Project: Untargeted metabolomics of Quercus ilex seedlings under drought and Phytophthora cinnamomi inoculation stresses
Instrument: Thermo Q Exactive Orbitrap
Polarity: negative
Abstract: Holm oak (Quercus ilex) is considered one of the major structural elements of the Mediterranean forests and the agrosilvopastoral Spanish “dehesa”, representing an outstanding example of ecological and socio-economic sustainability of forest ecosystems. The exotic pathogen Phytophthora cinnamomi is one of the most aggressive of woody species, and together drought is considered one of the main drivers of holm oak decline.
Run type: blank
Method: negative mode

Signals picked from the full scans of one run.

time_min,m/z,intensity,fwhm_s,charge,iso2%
10.29,597.1330,4.6e5,13,1,-
10.29,367.2457,4.4e5,3,-,-
10.30,112.9895,2.8e6,5,-,-
10.30,299.2586,2.7e6,2,1,-
10.30,761.3896,4.7e5,2,1,-
10.30,279.1631,6.2e5,2,1,-
10.30,277.1837,3.2e5,3,-,-
10.30,435.2334,1.9e5,2,-,-
10.31,529.1455,9.9e5,13,-,-
10.31,328.1829,6.1e5,10,-,-
10.31,515.1300,2.1e5,6,-,-
10.31,733.1073,1.7e5,12,-,-
10.31,249.0830,1.5e5,5,-,-
10.31,380.1587,2.8e5,6,-,-
10.32,113.0240,5.7e5,3,-,-
10.32,112.9471,4.0e5,2,-,-
10.33,267.9189,3.1e5,17,-,-
10.33,100.9369,1.9e5,7,-,-
10.33,99.9256,1.2e6,14,-,-
10.33,379.1553,1.1e6,5,-,-
10.33,248.9724,3.3e5,7,-,-
10.33,155.8740,2.0e5,25,-,-
10.34,520.3845,4.6e5,2,-,-
10.34,313.1741,2.3e5,6,-,-
10.34,532.8654,2.3e5,4,-,-
10.34,889.3979,1.6e5,2,-,-
10.35,112.4224,3.1e5,2,-,-
10.35,146.9232,2.7e5,3,-,-
10.35,204.9703,2.1e5,4,-,-
10.35,581.1174,2.1e5,10,-,-
10.35,470.8714,1.6e5,4,-,-
10.35,166.9934,1.7e6,57,-,-
10.35,131.9441,1.7e6,17,1,-
10.35,478.3895,1.6e6,2,1,-
10.35,118.9264,4.1e5,3,-,-
10.35,248.9466,2.9e5,92,-,-
10.36,212.9105,2.1e6,50,-,-
10.36,266.9186,1.6e6,160,-,-
10.36,280.8978,5.4e5,60,-,-
10.36,241.9134,3.4e5,47,-,-
10.36,248.9725,3.0e5,9,-,-
10.36,213.9105,2.1e5,11,-,-
10.36,157.0115,1.7e5,16,-,-
10.36,421.1871,5.7e5,3,-,-
10.36,489.1747,1.8e5,2,-,-
10.37,131.9441,1.6e6,3,-,-
10.37,129.9361,9.5e5,71,-,-
10.37,118.0296,1.9e5,42,-,-
10.37,101.9336,3.6e6,7,-,-
10.37,113.5534,5.5e5,5,-,-
10.37,128.9593,1.7e5,18,-,-
10.38,162.0195,5.5e5,11,-,-
10.38,212.8815,4.8e5,3,-,-
10.38,277.1837,3.5e5,3,-,-
10.38,146.9232,3.1e5,3,-,-
10.38,112.4168,1.6e5,2,-,-
10.39,112.4190,8.3e5,2,-,-
10.39,118.9264,4.1e5,3,-,-
10.39,271.2276,1.8e5,2,-,-
10.39,300.2618,1.5e5,2,-,-
10.40,515.1300,1.6e5,4,-,-
10.41,380.1588,1.9e5,4,-,-
10.42,112.4197,7.5e5,4,-,-
10.44,113.5540,9.0e5,2,-,-
10.44,397.2258,2.7e6,2,1,-
10.44,421.2260,1.9e6,3,1,-
10.44,407.1867,4.3e5,15,-,-
10.44,118.9264,4.3e5,35,-,-
10.44,465.2133,3.4e5,3,-,-
10.44,113.5520,2.0e5,2,-,-
10.44,489.2138,1.7e5,3,-,-
10.45,112.4210,8.3e5,4,-,-
10.45,113.0247,4.2e5,8,-,-
10.45,475.1741,2.1e5,11,-,-
10.46,113.5552,5.7e5,3,-,-
10.46,407.2221,2.8e5,2,-,-
10.46,181.0716,1.5e5,19,-,-
10.46,443.3486,1.5e5,2,-,-
10.46,210.8837,8.0e5,2,-,-
10.46,212.8814,6.4e5,2,-,-
10.47,112.4230,2.2e5,6,-,-
10.48,146.0245,1.5e5,15,-,-
10.48,388.8764,1.8e5,22,-,-
10.49,441.2521,1.1e6,3,1,-
10.49,238.9313,7.3e5,262,-,-
10.49,248.9733,2.9e5,10,-,-
10.49,113.0248,4.6e5,3,-,-
10.50,146.9233,3.4e5,6,-,-
10.50,277.1838,2.8e5,3,-,-
10.50,257.2120,2.2e5,2,-,-
10.51,291.1996,4.5e5,4,-,-
10.51,112.4208,8.6e5,3,-,-
10.52,662.8503,1.8e5,24,-,-
10.53,113.5542,5.8e5,1,-,-
10.53,485.2782,5.4e5,2,-,-
10.54,101.9336,3.5e6,8,-,-
10.54,100.9369,2.1e5,13,-,-
10.54,174.9636,1.5e5,12,-,-
10.54,136.8718,1.5e5,20,-,-
10.54,129.9756,7.8e5,222,-,-
10.54,410.8595,1.9e5,41,-,-
10.56,271.2275,6.2e5,2,-,-
10.56,174.9479,1.9e5,13,-,-
10.56,519.1482,1.6e5,10,-,-
10.56,112.4202,6.3e5,2,-,-
10.56,529.3042,2.2e5,3,-,-
10.57,240.9284,2.7e5,151,-,-
10.58,112.4227,2.8e5,2,-,-
10.59,99.9256,1.2e6,5,-,-
10.60,112.4196,7.9e5,4,-,-
10.60,398.8857,2.5e5,53,-,-
10.60,101.9336,3.6e6,1,-,-
10.60,198.9313,8.6e5,206,-,-
10.60,445.1427,2.1e5,5,-,-
10.60,328.1828,2.1e5,5,-,-
10.61,529.1458,3.7e5,7,-,-
10.61,462.1620,1.9e5,5,-,-
10.61,455.1418,1.6e5,7,-,-
10.62,113.5579,1.5e5,4,-,-
10.62,113.5552,8.0e5,3,-,-
10.63,327.1795,7.9e5,7,-,-
10.63,407.2222,7.4e5,2,1,-
10.63,327.1899,4.2e5,6,-,-
10.63,598.8528,1.6e5,22,-,-
10.63,113.5559,6.7e5,3,-,-
10.63,339.2323,2.5e5,2,-,-
10.64,112.9896,2.7e6,8,-,-
10.64,429.1531,3.8e5,3,-,-
10.64,255.0876,1.5e5,8,-,-
10.65,78.9589,2.0e6,4,-,-
10.65,361.1661,1.0e6,3,1,-
10.65,112.4209,7.6e5,2,-,-
10.65,291.1996,3.1e5,3,-,-
10.65,497.1412,1.8e5,3,-,-
10.66,698.9092,3.7e5,3,-,-
10.66,464.8780,2.6e5,90,-,-
10.66,297.2430,1.5e5,2,-,-
10.67,113.0240,5.1e5,5,-,-
10.68,112.9896,3.2e6,6,-,-
10.68,112.9470,4.6e5,7,-,-
10.68,248.9725,2.9e5,6,-,-
10.68,248.9727,2.4e5,4,-,-
10.70,101.9336,3.7e6,5,-,-
10.70,271.2276,9.0e5,2,-,-
10.70,112.4187,2.9e5,2,-,-
10.70,327.1265,1.7e5,2,-,-
10.71,568.9024,1.6e5,15,-,-
10.72,570.8997,1.6e5,11,-,-
10.72,101.0241,1.5e5,22,-,-
10.72,268.8680,1.5e5,9,-,-
10.73,204.9703,1.5e5,3,-,-
10.73,101.9336,3.7e6,2,-,-
10.74,99.9256,1.2e6,15,-,-
10.74,113.5531,5.5e5,2,-,-
10.74,291.1994,2.3e5,3,-,-
10.75,98.9390,1.2e6,139,-,-
10.75,113.5549,6.8e5,3,-,-
10.75,112.4194,6.5e5,2,-,-
10.75,146.9233,3.5e5,21,-,-
10.76,112.4203,6.8e5,1,-,-
10.77,421.2025,2.4e5,5,-,-
10.77,314.9234,1.6e5,26,-,-
10.77,297.2431,1.5e5,3,-,-
10.77,100.9258,2.1e5,108,-,-
10.78,353.2150,1.7e6,11,-,-
10.78,266.8819,1.5e5,58,-,-
10.80,719.8573,1.5e5,7,-,-
10.80,449.3117,1.5e5,7,-,-
10.81,354.2184,3.6e5,11,-,-
10.81,101.9336,3.8e6,5,1,-
10.81,112.9942,3.8e5,8,-,-
10.82,113.0244,4.9e5,17,-,-
10.82,112.9895,2.8e6,41,-,-
10.82,248.9728,2.6e5,4,-,-
10.83,142.9286,3.4e5,98,-,-
10.83,113.5544,2.9e5,6,-,-
10.83,582.9175,1.6e5,13,-,-
10.84,101.9336,3.7e6,3,-,-
10.84,112.9820,3.0e6,6,-,-
10.84,78.9589,2.1e6,23,-,-
10.85,128.9282,3.0e5,51,-,-
10.85,260.9016,1.8e5,9,-,-
10.85,808.7721,1.5e5,12,-,-
10.86,396.8901,5.9e5,168,-,-
10.86,334.9064,3.3e5,65,-,-
10.86,305.2151,2.5e5,9,-,-
10.86,481.3317,2.3e5,2,-,-
10.87,291.1996,2.6e5,3,-,-
10.87,112.9460,4.0e5,13,-,-
10.87,248.9725,2.4e5,5,-,-
10.87,376.9033,1.7e5,26,-,-
10.87,174.9635,1.5e5,6,-,-
10.88,100.9369,2.2e5,22,-,-
10.88,448.9097,1.5e5,10,-,-
10.89,112.4224,2.2e5,6,-,-
10.90,382.9247,1.7e5,54,-,-
10.90,210.8837,7.1e5,1,-,-
10.90,212.8815,4.8e5,1,-,-
10.90,403.1941,1.8e5,4,-,-
10.91,248.9733,2.5e5,4,-,-
10.91,299.2586,3.7e5,3,-,-
10.91,381.2461,1.6e5,9,-,-
10.92,455.2498,7.2e5,3,1,-
10.93,112.9471,4.3e5,6,-,-
10.93,113.0020,1.5e5,4,-,-
10.94,337.2049,3.6e6,3,1,-
10.94,405.1921,3.4e5,3,-,-
10.95,407.1867,7.7e5,7,1,-
10.95,475.1741,3.4e5,4,-,-
10.95,131.9473,2.3e5,7,-,-
10.95,321.2194,1.4e5,5,-,-
10.95,101.9336,3.8e6,6,-,-
10.95,172.9409,1.7e5,26,-,-
10.95,543.1616,1.4e5,6,-,-
10.96,102.9318,1.2e6,143,-,-
10.96,112.4181,3.7e5,2,-,-
10.96,248.9731,2.2e5,2,-,-
10.97,101.9336,3.6e6,1,-,-
10.97,368.2338,1.6e5,14,-,-
10.98,403.2636,3.7e5,2,1,-
10.98,174.9635,1.6e5,5,-,-
10.99,113.5536,6.0e5,3,-,-
10.99,402.8944,1.6e5,45,-,-
10.99,687.8688,1.5e5,5,-,-
10.99,469.2652,4.6e5,6,1,-
10.99,444.8917,1.5e5,17,-,-
11.00,132.9232,7.1e5,165,-,-
11.00,112.9716,3.4e5,6,-,-
11.00,112.4204,7.7e5,6,-,-
11.00,113.5549,7.6e5,2,-,-
11.00,117.9190,2.4e5,72,-,-
11.01,99.9256,1.3e6,7,-,-
11.01,313.2380,2.1e5,2,-,-
11.01,101.9336,3.8e6,3,-,-
11.01,145.9234,7.4e5,112,-,-
11.02,667.8496,1.5e5,2,-,-
11.02,113.9261,3.3e5,77,-,-
11.03,367.2305,7.1e5,13,-,-
11.03,299.2586,2.7e5,2,-,-
11.03,669.5780,2.2e6,2,1,12
11.03,755.5236,1.4e6,2,1,17
11.03,659.5490,2.7e5,2,-,-
11.03,505.3319,2.5e5,2,-,-
11.03,305.2151,1.9e5,4,-,-
11.04,737.5650,1.9e6,2,1,10
11.04,248.9733,2.7e5,3,-,-
11.04,355.1577,6.9e5,3,1,-
11.04,384.1604,2.7e5,2,-,-
11.05,131.9441,1.9e6,29,-,-
11.06,431.9294,1.7e5,24,-,-
11.06,255.2326,1.6e5,3,-,-
11.08,374.9054,5.6e5,184,-,-
11.09,377.2722,3.5e6,14,1,5
11.09,132.9423,5.9e5,135,-,-
11.09,248.9726,2.4e5,2,-,-
11.09,128.9594,1.5e5,39,-,-
11.10,78.9589,2.2e6,8,-,-
11.10,381.2310,2.0e6,3,1,-
11.10,381.1732,3.1e5,3,-,-
11.10,449.2186,2.5e5,3,-,-
11.10,100.9373,2.0e5,3,-,-
11.10,459.3263,9.9e5,2,1,-
11.11,128.9495,9.4e5,151,-,-
11.11,204.0299,4.8e5,78,-,-
11.11,573.3188,1.9e5,2,-,-
11.11,234.9484,1.5e5,26,-,-
11.12,101.9336,3.8e6,6,-,-
11.12,99.9256,1.2e6,31,-,-
11.12,113.5541,8.6e5,6,-,-
11.12,112.4208,6.9e5,4,-,-
11.12,116.9207,7.4e5,140,-,-
11.12,136.9829,1.8e5,25,-,-
11.13,112.4224,3.8e5,2,-,-
11.13,612.5930,3.3e5,2,1,-
11.13,732.8270,1.6e5,3,-,-
11.15,483.2809,1.5e5,5,-,-
11.17,113.0012,1.7e5,12,-,-
11.18,113.0119,1.8e5,10,-,-
11.18,410.8597,1.5e5,8,-,-
11.19,112.4195,8.4e5,1,-,-
11.19,113.0243,3.2e5,3,-,-
11.19,425.2574,8.4e5,3,1,-
11.19,417.2099,5.5e5,14,-,-
11.20,613.8359,1.6e5,7,-,-
11.20,248.9731,2.3e5,6,-,-
11.21,418.2132,1.5e5,15,-,-
11.21,113.5545,7.4e5,3,-,-
11.21,433.3327,2.1e5,2,-,-
11.22,112.4201,7.1e5,2,-,-
11.22,101.9336,3.8e6,3,-,-
11.22,131.9441,1.8e6,106,-,-
11.22,113.5564,2.6e5,5,-,-
11.22,174.9635,1.6e5,4,-,-
11.23,112.9817,2.4e6,4,-,-
11.24,701.5560,5.5e5,2,1,-
11.24,640.6242,2.9e5,1,-,-
11.24,657.8877,2.6e5,8,-,-
11.24,459.2754,1.7e5,14,-,-
11.24,633.8557,1.4e5,11,-,-
11.24,702.8765,1.6e5,20,-,-
11.24,667.8495,1.6e5,7,-,-
11.25,101.9336,3.7e6,4,-,-
11.25,112.9820,2.6e6,2,-,-
11.25,474.2104,3.0e5,10,-,-
11.25,114.9491,2.9e5,26,-,-
11.26,391.2880,1.5e6,20,1,-
11.26,445.2077,3.4e5,14,-,-
11.26,696.8594,1.5e5,45,-,-
11.26,112.4204,5.6e5,3,-,-
11.26,469.2834,3.7e5,3,-,-
11.26,83.9306,2.2e5,32,-,-
11.26,735.8368,1.6e5,20,-,-
11.27,248.9728,2.5e5,10,-,-
11.27,102.9485,1.5e5,11,-,-
11.28,732.8286,1.7e5,2,-,-
11.28,534.8590,1.6e5,2,-,-
11.28,604.8117,1.6e5,10,-,-
11.29,456.8620,1.5e5,10,-,-
11.29,112.9821,2.5e6,4,-,-
11.29,719.8577,2.4e5,10,-,-
11.29,341.2692,1.9e5,2,-,-
11.29,687.8689,1.7e5,17,-,-
11.29,545.8489,1.5e5,13,-,-
11.29,511.8553,1.5e5,3,-,-
11.30,112.4204,7.4e5,3,-,-
11.30,92.0069,1.6e5,18,-,-
11.31,113.5555,7.5e5,2,-,-
11.31,579.8424,1.8e5,8,-,-
11.31,305.2152,1.5e5,4,-,-
11.32,101.9336,3.4e6,3,-,-
11.32,459.3264,6.4e5,2,1,-
11.32,513.3093,1.6e5,3,-,-
11.32,600.8527,1.6e5,4,-,-
11.32,112.9813,2.5e6,6,-,-
11.32,159.9467,5.0e5,74,-,-
11.32,505.3320,1.8e5,4,-,-
11.33,698.8346,1.8e5,2,-,-
11.33,566.9024,3.8e5,109,-,-
11.33,507.8748,1.9e5,28,-,-
11.34,113.5538,6.5e5,1,-,-
11.34,308.9154,2.9e5,3,-,-
11.35,112.9813,2.7e6,14,-,-
11.35,328.9031,7.8e5,85,-,-
11.35,299.9186,2.5e5,4,-,-
11.35,383.1890,5.6e5,2,1,-
11.35,113.0245,3.5e5,4,-,-
11.35,330.8986,2.9e5,50,-,-
11.36,412.1917,2.4e5,3,-,-
11.36,248.9734,2.4e5,5,-,-
11.37,78.9589,2.3e6,13,-,-
11.38,179.0347,1.4e5,17,-,-
11.38,112.4206,6.4e5,4,-,-
11.38,113.5543,6.4e5,3,-,-
11.39,684.8606,1.7e5,23,-,-
11.39,1018.7508,1.5e5,15,-,-
11.41,113.5561,6.5e5,1,-,-
11.41,112.9956,1.9e5,6,-,-
11.41,101.9336,3.5e6,2,-,-
11.41,505.3320,1.0e6,3,1,-
11.41,573.3189,9.7e5,2,1,-
11.42,591.2777,5.6e5,2,1,-
11.42,174.9479,1.9e5,122,-,-
11.42,113.0115,1.6e5,35,-,-
11.43,473.2819,2.2e5,4,-,-
11.44,101.9336,3.4e6,1,-,-
11.44,173.9259,1.5e6,66,-,-
11.44,752.7686,1.5e5,6,-,-
11.45,312.9349,2.3e5,128,-,-
11.45,721.8626,1.7e5,28,-,-
11.45,248.9731,2.4e5,3,-,-
11.45,922.8168,2.3e5,48,-,-
11.45,687.8685,1.7e5,7,-,-
11.45,174.9636,1.7e5,8,-,-
11.45,734.8275,1.6e5,8,-,-
11.45,928.8335,1.6e5,16,-,-
11.46,115.9568,2.8e5,73,-,-
11.46,633.8557,1.9e5,23,-,-
11.46,325.9059,1.8e5,92,-,-
11.46,803.8244,1.5e5,5,-,-
11.46,540.8547,1.5e5,8,-,-
11.46,101.9336,3.4e6,3,-,-
11.46,78.9589,2.5e6,9,-,-
11.47,112.9718,2.3e5,4,-,-
11.47,474.8519,1.6e5,3,-,-
11.47,1018.7509,1.5e5,5,-,-
11.47,321.2099,1.5e6,5,1,-
11.47,431.9293,1.6e5,26,-,-
11.47,112.9596,1.5e5,3,-,-
11.48,389.1975,1.5e5,3,-,-
11.50,257.9186,2.0e5,9,-,-
11.50,698.8339,1.5e5,3,-,-
11.50,588.8967,2.6e6,143,-,-
11.50,363.9418,3.3e5,94,-,-
11.50,132.9481,1.9e5,40,-,-
11.51,101.9336,3.2e6,2,-,-
11.51,459.3262,6.0e5,3,-,-
11.51,505.3319,4.8e5,2,1,-
11.51,112.4217,4.5e5,2,-,-
11.51,174.9636,1.7e5,4,-,-
11.52,174.9260,2.1e5,48,-,-
